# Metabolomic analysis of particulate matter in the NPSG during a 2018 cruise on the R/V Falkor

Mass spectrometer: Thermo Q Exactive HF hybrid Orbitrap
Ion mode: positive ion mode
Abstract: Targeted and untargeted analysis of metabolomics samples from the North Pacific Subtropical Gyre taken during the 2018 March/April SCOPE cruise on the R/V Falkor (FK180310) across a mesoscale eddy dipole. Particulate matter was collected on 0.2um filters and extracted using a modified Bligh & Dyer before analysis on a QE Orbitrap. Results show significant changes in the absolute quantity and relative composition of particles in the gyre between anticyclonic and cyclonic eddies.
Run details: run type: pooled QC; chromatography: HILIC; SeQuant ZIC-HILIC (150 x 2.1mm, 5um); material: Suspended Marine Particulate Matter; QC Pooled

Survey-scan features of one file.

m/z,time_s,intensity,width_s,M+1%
198.997,612,5.8e5,6,21
117.055,612,3.9e5,11,-
180.077,612,2.9e5,12,-
245.113,613,2.5e6,11,12
240.022,613,3.1e5,134,12
132.077,614,3.4e6,11,5
309.041,614,3.0e5,86,-
157.074,615,1.0e6,15,6
93.074,616,8.9e5,11,-
90.056,617,5.3e5,13,-
269.106,618,4.4e5,12,-
190.108,618,3.2e5,19,-
111.069,618,3.1e5,9,-
125.038,619,4.8e6,215,-
353.936,619,1.1e6,122,-
367.094,619,6.9e5,62,-
61.040,619,5.0e5,19,-
84.012,619,3.8e5,214,-
94.546,619,3.5e5,180,-
241.019,619,2.7e5,210,-
164.067,621,1.6e7,214,3
181.031,621,3.3e6,211,-
193.053,621,2.7e6,11,7
165.067,621,1.8e6,214,11
183.029,621,9.6e5,210,-
239.022,621,6.6e5,210,-
313.001,621,5.8e5,210,33
199.042,621,5.8e5,211,-
197.009,621,4.5e5,213,-
355.935,622,4.7e5,122,-
126.041,622,2.6e5,214,-
95.044,624,4.5e5,244,-
123.041,625,3.2e7,215,4
141.051,625,5.5e6,216,4
124.041,625,4.1e6,215,-
82.014,625,2.2e6,214,-
258.110,625,1.1e6,11,8
225.021,625,6.8e5,211,-
140.004,625,4.3e5,209,-
269.011,625,3.4e5,210,-
126.022,626,4.4e5,14,-
83.015,626,3.1e5,215,-
125.045,630,2.6e5,214,-
102.022,636,2.8e5,215,-
209.048,639,1.3e6,12,7
84.045,645,5.5e5,13,-
147.076,646,3.6e6,13,5
130.050,646,2.1e6,13,6
286.113,649,3.8e5,11,12
372.190,652,4.1e5,13,-
90.056,656,3.5e5,14,-
333.129,657,6.4e5,13,16
104.071,659,8.7e5,72,4
312.041,660,9.3e5,102,-
169.086,660,3.8e5,560,-
97.065,670,3.8e5,11,-
76.040,673,2.9e5,12,-
61.040,675,5.4e5,78,-
97.065,677,3.6e5,118,-
353.056,678,4.1e5,16,-
111.081,687,3.0e5,548,-
158.015,688,3.6e5,211,-
62.061,690,6.6e6,215,3
148.061,693,2.0e6,12,6
130.050,693,4.4e5,11,-
84.045,693,3.1e5,12,-
372.191,705,3.2e5,11,-
61.040,709,5.3e5,16,-
146.980,711,1.4e6,678,-
142.052,712,6.8e5,216,-
198.040,715,3.1e5,59,-
100.025,756,1.6e6,216,-
155.982,756,3.3e5,211,-
122.007,762,4.2e5,211,-
114.092,799,3.6e5,30,-
166.046,818,1.0e6,216,12
296.046,818,4.6e5,169,-
224.979,823,2.6e5,5,-
284.004,824,2.5e5,59,-
179.981,825,2.6e5,35,-
202.997,828,6.8e6,39,11
276.965,828,4.4e6,30,15
810.908,828,7.0e5,14,22
420.901,828,5.2e5,33,-
252.965,828,3.9e5,24,-
223.005,828,3.6e5,37,-
496.866,828,3.6e5,26,25
333.969,828,3.3e5,23,-
133.028,829,1.4e7,19,-
230.995,829,1.5e6,17,-
368.943,829,9.0e5,20,14
822.992,829,5.3e5,13,28
448.899,829,4.5e5,17,13
465.926,830,6.9e6,19,16
248.022,830,6.0e6,17,-
94.046,830,3.3e6,831,-
363.016,830,2.4e6,14,-
221.008,830,2.3e6,39,-
580.920,830,2.2e6,17,18
695.914,830,1.9e6,16,19
478.010,830,1.7e6,14,6
593.004,830,1.7e6,14,10
707.998,830,1.2e6,13,16
294.975,830,9.0e5,22,16
135.024,830,6.5e5,18,-
366.910,830,6.2e5,23,-
367.959,830,5.5e5,18,14
250.018,830,5.2e5,17,-
95.044,830,5.1e5,214,-
481.904,830,4.9e5,19,-
365.011,830,3.0e5,16,-
596.898,830,2.6e5,17,-
391.958,831,3.9e6,20,17
350.932,831,2.8e6,24,16
317.991,831,1.8e6,26,16
292.942,831,8.3e5,26,-
494.869,831,7.4e5,26,-
293.991,831,4.5e5,22,14
137.983,831,4.2e5,27,-
245.025,832,1.0e6,39,-
260.001,832,7.7e5,39,-
246.021,833,1.3e6,39,-
94.546,833,3.6e5,279,-
244.024,838,7.3e6,40,-
144.982,838,3.1e6,679,-
265.004,838,1.1e6,50,4
292.014,838,2.7e5,49,-
161.971,840,2.5e5,39,-
338.342,842,9.6e5,469,-
251.991,842,3.4e5,48,-
222.008,842,2.8e5,39,-
218.975,843,7.7e5,39,5
282.279,848,4.0e5,447,-
384.934,853,2.6e5,47,-
268.015,854,1.1e6,57,-
250.988,855,1.4e7,66,-
223.977,855,3.6e5,51,-
82.538,855,3.2e5,441,-
97.065,856,3.5e5,136,-
339.345,856,2.4e5,313,-
312.041,864,5.3e5,69,-
104.071,886,3.2e5,96,-
276.965,899,2.6e5,6,-
183.029,914,5.3e5,372,-
182.032,923,4.8e5,372,-
367.094,923,2.7e5,66,-
74.097,934,8.3e5,642,-
225.021,937,4.2e5,382,-
97.065,951,3.2e5,360,-
181.031,952,1.9e6,382,-
102.022,966,2.9e5,117,-
104.071,981,3.1e5,104,-
114.092,984,4.2e5,227,-
122.007,987,3.9e5,164,-
197.009,1017,5.1e5,416,-
114.092,1034,4.0e5,52,-
239.022,1047,4.0e5,339,-
313.000,1048,3.5e5,404,-
95.044,1048,3.1e5,52,-
175.119,1055,9.3e5,26,7
102.022,1060,3.1e5,98,-
199.042,1090,4.1e5,402,-
114.092,1095,3.7e5,18,-
296.046,1108,6.3e5,436,-
114.092,1111,3.9e5,30,-
84.012,1123,3.4e5,223,-
140.004,1127,3.0e5,364,-
158.015,1128,3.7e5,371,-
82.538,1135,3.9e5,143,-
100.025,1135,2.3e6,424,-
83.015,1135,2.6e5,438,-
82.014,1136,1.8e6,440,-
61.040,1148,7.6e5,458,-
95.044,1175,2.9e5,21,-
155.982,1182,4.6e5,409,-
118.035,1182,3.2e5,350,-
102.022,1183,3.7e5,223,-
97.992,1190,2.3e6,433,-
95.044,1199,2.9e5,15,-
101.026,1206,3.2e5,423,-
237.987,1228,2.4e5,362,-
166.046,1262,8.4e5,104,-
95.044,1264,3.2e5,62,-
139.018,1276,2.2e6,438,-
116.002,1280,2.4e5,368,-
122.007,1288,3.4e6,10,2
95.044,1288,3.3e5,24,-
96.958,1289,5.1e5,12,-
137.984,1289,4.6e5,10,-
128.954,1290,6.6e7,5,1
62.982,1290,1.1e7,5,-
186.944,1290,5.6e6,5,13
120.973,1290,3.4e6,6,10
226.937,1290,3.0e6,5,12
202.922,1290,9.8e5,5,-
64.017,1290,8.8e5,5,-
162.929,1290,7.1e5,7,-
268.893,1290,5.4e5,5,-
123.007,1290,4.5e5,10,-
163.033,1290,3.9e5,10,-
136.950,1290,3.3e5,6,-
284.927,1290,2.9e5,14,27
530.816,1290,2.7e5,5,17
161.999,1290,2.6e5,5,-
308.886,1290,2.6e5,6,-
244.935,1290,2.6e5,17,-
203.956,1290,2.5e5,6,-
234.918,1291,8.0e6,4,-
168.946,1291,6.3e6,4,-
274.910,1291,4.1e6,4,-
292.908,1291,2.2e6,5,13
340.882,1291,1.4e6,4,-
296.918,1291,1.3e6,5,-
358.880,1291,1.1e6,5,12
318.900,1291,1.1e6,5,-
380.900,1291,5.5e5,6,-
380.875,1291,5.5e5,6,-
208.939,1291,5.4e5,4,-
212.936,1291,5.2e5,6,-
398.873,1291,4.9e5,5,-
402.883,1291,4.3e5,4,-
464.845,1291,4.2e5,5,11
526.884,1291,3.6e5,4,-
252.928,1291,3.4e5,4,-
358.919,1291,3.3e5,4,-
464.883,1291,3.2e5,4,-
332.901,1291,2.7e5,5,-
252.916,1291,2.7e5,5,-
85.077,1292,1.9e7,3,-
99.080,1292,6.9e5,3,-
60.045,1294,3.8e5,8,-
